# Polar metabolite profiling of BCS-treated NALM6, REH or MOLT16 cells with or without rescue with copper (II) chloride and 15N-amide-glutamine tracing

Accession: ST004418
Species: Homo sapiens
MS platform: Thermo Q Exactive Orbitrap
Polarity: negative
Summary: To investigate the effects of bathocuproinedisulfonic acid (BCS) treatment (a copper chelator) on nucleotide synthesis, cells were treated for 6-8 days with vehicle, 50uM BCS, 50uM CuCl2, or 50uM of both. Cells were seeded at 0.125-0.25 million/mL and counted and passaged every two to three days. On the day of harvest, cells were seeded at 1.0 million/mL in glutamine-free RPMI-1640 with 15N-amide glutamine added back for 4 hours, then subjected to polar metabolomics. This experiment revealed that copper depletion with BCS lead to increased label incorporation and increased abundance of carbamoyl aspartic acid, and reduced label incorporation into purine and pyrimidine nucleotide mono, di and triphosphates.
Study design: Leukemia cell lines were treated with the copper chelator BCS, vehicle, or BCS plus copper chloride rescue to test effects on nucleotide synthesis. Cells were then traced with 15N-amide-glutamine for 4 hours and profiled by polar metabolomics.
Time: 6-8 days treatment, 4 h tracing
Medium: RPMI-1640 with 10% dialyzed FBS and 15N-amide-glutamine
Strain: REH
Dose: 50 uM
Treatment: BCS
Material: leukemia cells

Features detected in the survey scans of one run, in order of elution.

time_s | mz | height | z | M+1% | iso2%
110 | 599.068 | 1.8e5 | - | - | -
110 | 409.018 | 1.7e5 | - | - | -
110 | 698.559 | 1.7e5 | - | - | -
110 | 253.218 | 1.7e5 | - | - | -
110 | 545.058 | 1.7e5 | - | - | -
111 | 374.246 | 1.6e6 | - | - | -
111 | 351.980 | 6.3e5 | - | - | -
111 | 378.982 | 6.1e5 | - | - | -
111 | 275.980 | 5.8e5 | - | - | -
111 | 391.025 | 3.7e5 | 1 | 25 | -
111 | 420.034 | 3.6e5 | 1 | 24 | -
112 | 792.540 | 6.9e5 | 1 | 42 | -
112 | 151.982 | 2.8e5 | - | - | -
112 | 105.752 | 1.9e5 | - | - | -
112 | 179.019 | 1.8e5 | - | - | -
112 | 94.754 | 1.6e5 | - | - | -
113 | 454.970 | 1.5e6 | 1 | 19 | -
113 | 352.972 | 4.0e5 | 1 | 17 | -
113 | 485.993 | 3.5e5 | 1 | 17 | -
113 | 224.003 | 3.3e5 | - | - | -
113 | 227.022 | 2.6e6 | 1 | 7 | -
113 | 332.007 | 1.9e6 | - | - | -
113 | 335.018 | 1.7e6 | - | - | -
113 | 309.171 | 1.4e6 | 1 | 19 | 2
113 | 228.015 | 1.3e6 | - | - | -
113 | 408.981 | 6.7e5 | - | - | -
113 | 335.010 | 6.2e5 | - | - | -
113 | 447.136 | 5.4e5 | - | - | -
113 | 259.985 | 3.8e5 | - | - | -
113 | 375.250 | 3.0e5 | - | - | -
113 | 305.019 | 2.1e5 | - | - | -
113 | 348.038 | 2.0e5 | - | - | -
113 | 108.005 | 1.8e5 | - | - | -
113 | 257.990 | 1.8e5 | - | - | -
113 | 290.991 | 1.7e5 | - | - | -
114 | 265.029 | 7.6e5 | 1 | 11 | -
114 | 153.993 | 1.7e5 | - | - | -
114 | 350.016 | 1.7e5 | - | - | -
116 | 121.054 | 4.9e5 | - | - | -
116 | 131.038 | 2.9e5 | - | - | -
